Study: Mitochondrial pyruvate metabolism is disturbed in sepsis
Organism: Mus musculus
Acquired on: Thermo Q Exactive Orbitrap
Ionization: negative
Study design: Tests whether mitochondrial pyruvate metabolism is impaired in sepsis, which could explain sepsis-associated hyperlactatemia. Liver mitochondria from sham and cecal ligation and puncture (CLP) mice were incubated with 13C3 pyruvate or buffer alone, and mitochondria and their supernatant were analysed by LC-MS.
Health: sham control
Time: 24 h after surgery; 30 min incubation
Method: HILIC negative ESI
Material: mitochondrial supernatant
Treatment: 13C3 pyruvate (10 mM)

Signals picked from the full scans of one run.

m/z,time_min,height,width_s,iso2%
383.290,28.08,6.0e5,34,-
354.282,28.08,4.2e5,22,-
389.256,28.08,3.8e5,21,-
320.221,28.09,1.8e6,36,-
382.258,28.09,8.3e5,83,-
249.149,28.10,1.5e6,11,-
317.198,28.10,8.4e5,14,-
86.061,28.10,3.3e5,16,-
281.222,28.11,8.5e6,14,-
309.206,28.11,1.4e6,13,-
397.277,28.11,3.9e5,28,-
315.263,28.11,3.9e5,25,-
323.269,28.11,3.1e5,11,-
341.242,28.12,7.2e6,14,-
300.236,28.13,9.3e5,15,-
385.233,28.13,5.4e5,14,-
90.019,28.13,4.6e5,204,-
407.254,28.13,3.3e5,56,-
325.211,28.14,1.3e6,16,-
419.104,28.14,8.4e5,37,-
260.164,28.14,3.9e5,14,-
508.375,28.14,3.1e5,11,-
329.214,28.15,4.5e5,14,-
335.209,28.16,5.0e5,16,-
299.232,28.17,5.0e6,16,-
318.182,28.17,2.8e6,14,37
328.247,28.17,2.6e6,17,-
368.242,28.17,1.7e6,55,-
108.996,28.17,1.4e6,127,-
262.180,28.17,1.3e6,18,-
509.359,28.17,1.0e6,15,-
268.227,28.17,9.2e5,18,-
331.230,28.17,6.3e5,18,-
94.981,28.17,5.4e5,132,-
391.258,28.17,3.4e5,35,-
456.307,28.18,5.7e5,14,-
412.317,28.18,5.7e5,16,-
139.076,28.19,3.1e6,14,-
384.237,28.19,1.1e6,23,-
187.061,28.20,3.1e5,9,-
322.195,28.21,1.0e6,20,-
321.201,28.21,6.2e5,18,-
316.211,28.22,5.6e5,20,-
405.259,28.22,4.7e5,31,-
437.337,28.22,3.8e5,16,-
270.134,28.22,3.0e5,13,-
114.934,28.22,3.0e5,11,-
330.227,28.23,3.3e6,18,-
126.092,28.23,5.7e5,17,-
422.301,28.23,4.8e5,20,-
369.246,28.23,4.0e5,20,-
403.235,28.23,3.6e5,11,-
409.306,28.24,9.1e6,11,-
320.198,28.24,3.7e6,18,-
427.280,28.24,2.0e6,21,-
511.375,28.24,9.9e5,18,-
414.369,28.24,7.9e5,15,-
400.269,28.24,6.0e5,28,-
282.200,28.24,5.6e5,9,-
510.464,28.24,4.1e5,13,-
256.191,28.24,3.9e5,22,-
315.227,28.24,3.4e5,16,-
310.237,28.25,2.3e6,12,-
323.195,28.25,5.1e5,12,-
372.274,28.25,3.4e5,13,-
252.160,28.26,2.3e6,14,-
359.082,28.26,5.8e5,41,-
396.293,28.26,4.7e5,46,-
328.222,28.26,4.4e5,17,-
265.180,28.26,3.7e5,10,-
258.196,28.26,3.6e5,14,-
279.207,28.28,2.1e6,16,-
86.061,28.28,3.5e5,11,-
145.014,28.28,3.1e5,42,-
277.143,28.29,3.6e5,16,-
491.312,28.31,3.0e5,33,-
264.196,28.33,2.3e6,19,-
296.222,28.33,8.8e5,34,-
469.328,28.33,8.8e5,15,-
183.139,28.33,1.1e6,34,-
257.211,28.34,4.1e5,15,-
287.233,28.34,3.7e5,12,-
313.077,28.35,2.6e6,13,-
463.317,28.35,1.3e6,18,-
361.269,28.35,6.5e5,13,-
314.076,28.35,5.1e5,13,-
428.284,28.35,4.7e5,24,-
318.206,28.35,3.9e5,36,-
264.159,28.35,3.3e5,25,-
315.074,28.36,3.6e5,10,-
284.149,28.36,3.0e5,15,-
371.253,28.38,3.4e6,26,-
227.212,28.38,3.0e5,9,-
123.081,28.42,4.0e5,16,-
185.154,28.43,2.5e6,17,-
407.290,28.43,1.5e6,18,-
314.232,28.43,8.8e5,15,-
110.976,28.43,7.7e5,231,-
251.152,28.43,7.0e5,14,-
484.411,28.43,6.5e5,15,-
358.258,28.44,3.7e6,20,-
374.264,28.44,3.2e5,25,-
425.300,28.45,2.9e6,14,-
441.369,28.45,3.2e5,11,-
186.158,28.46,3.2e5,12,-
371.326,28.47,4.4e6,21,-
100.040,28.47,4.0e5,139,-
222.149,28.48,9.4e5,20,-
359.261,28.48,7.0e5,20,-
428.312,28.48,3.8e5,18,-
479.385,28.48,3.8e5,18,-
401.256,28.48,3.2e5,13,-
355.294,28.49,7.7e5,21,-
387.240,28.50,6.1e5,20,-
302.188,28.52,1.2e6,17,-
272.222,28.52,5.3e5,14,-
392.363,28.53,6.2e5,14,-
467.312,28.53,4.6e5,122,-
267.215,28.54,1.9e6,18,-
393.274,28.54,1.6e6,17,-
453.296,28.56,6.3e5,95,-
426.321,28.57,3.2e5,11,-
451.317,28.57,8.1e5,32,-
363.263,28.59,1.2e6,15,-
465.296,28.59,4.7e5,86,-
313.220,28.59,3.9e5,18,-
495.307,28.59,3.7e5,46,-
346.200,28.60,2.7e6,16,-
302.232,28.60,1.3e6,17,-
309.253,28.60,9.7e5,18,-
349.284,28.60,7.1e5,22,-
533.432,28.60,4.7e5,13,-
304.185,28.60,4.2e5,17,-
452.385,28.60,3.9e5,13,-
303.191,28.60,3.3e5,22,-
505.327,28.60,3.3e5,72,-
233.154,28.61,3.8e6,14,-
423.285,28.61,1.1e6,22,-
362.195,28.61,4.7e5,11,-
399.241,28.61,4.3e5,13,-
213.074,28.61,3.8e5,99,-
477.333,28.62,1.9e6,15,-
279.195,28.62,9.5e5,11,-
326.222,28.62,5.6e5,12,-
72.993,28.62,4.5e5,162,-
328.190,28.62,3.1e5,11,-
350.231,28.63,2.0e6,18,-
347.203,28.63,6.3e5,14,-
435.322,28.63,4.5e5,20,-
411.285,28.64,2.2e6,62,-
328.239,28.64,1.2e6,15,-
234.157,28.64,6.8e5,14,-
453.288,28.64,4.2e5,13,-
417.311,28.65,4.2e5,17,-
401.301,28.66,6.4e5,16,-
493.364,28.66,5.0e5,20,-
368.152,28.66,3.6e5,49,-
282.170,28.66,3.0e5,81,-
354.263,28.67,1.8e6,23,-
423.321,28.67,9.9e5,41,-
351.235,28.67,5.1e5,18,-
352.211,28.67,4.8e5,19,-
347.149,28.67,3.5e5,11,-
266.147,28.68,1.0e6,11,-
96.960,28.68,6.0e5,11,-
298.237,28.68,4.4e5,21,-
269.211,28.69,1.3e6,33,-
322.237,28.69,9.3e5,46,-
311.221,28.69,9.2e5,13,-
96.960,28.69,5.3e5,11,-
295.238,28.70,7.4e5,14,-
495.354,28.70,3.1e5,7,-
429.296,28.71,1.6e6,21,-
265.137,28.71,3.3e5,9,-
265.141,28.72,8.2e5,11,-
368.326,28.72,5.1e5,13,-
335.209,28.72,3.5e5,14,-
398.290,28.73,1.2e6,45,-
299.232,28.74,2.8e6,17,-
384.274,28.74,9.6e5,28,-
408.274,28.74,5.2e5,18,-
429.332,28.74,4.9e5,18,-
461.301,28.74,3.5e5,47,-
415.316,28.75,1.2e6,33,-
262.180,28.78,1.1e6,16,-
457.327,28.78,5.5e5,14,-
436.317,28.79,1.6e6,14,-
338.268,28.79,6.7e5,64,-
254.248,28.79,5.1e5,14,-
536.406,28.79,4.0e5,24,-
313.248,28.79,3.8e5,51,-
333.253,28.79,3.2e5,20,-
405.251,28.79,3.2e5,14,-
133.924,28.79,3.1e5,12,-
358.277,28.79,3.0e5,12,-
353.250,28.80,6.4e5,16,-
399.285,28.81,2.7e6,15,-
197.154,28.81,1.2e6,28,-
384.285,28.81,6.7e5,22,-
411.321,28.81,3.0e5,22,-
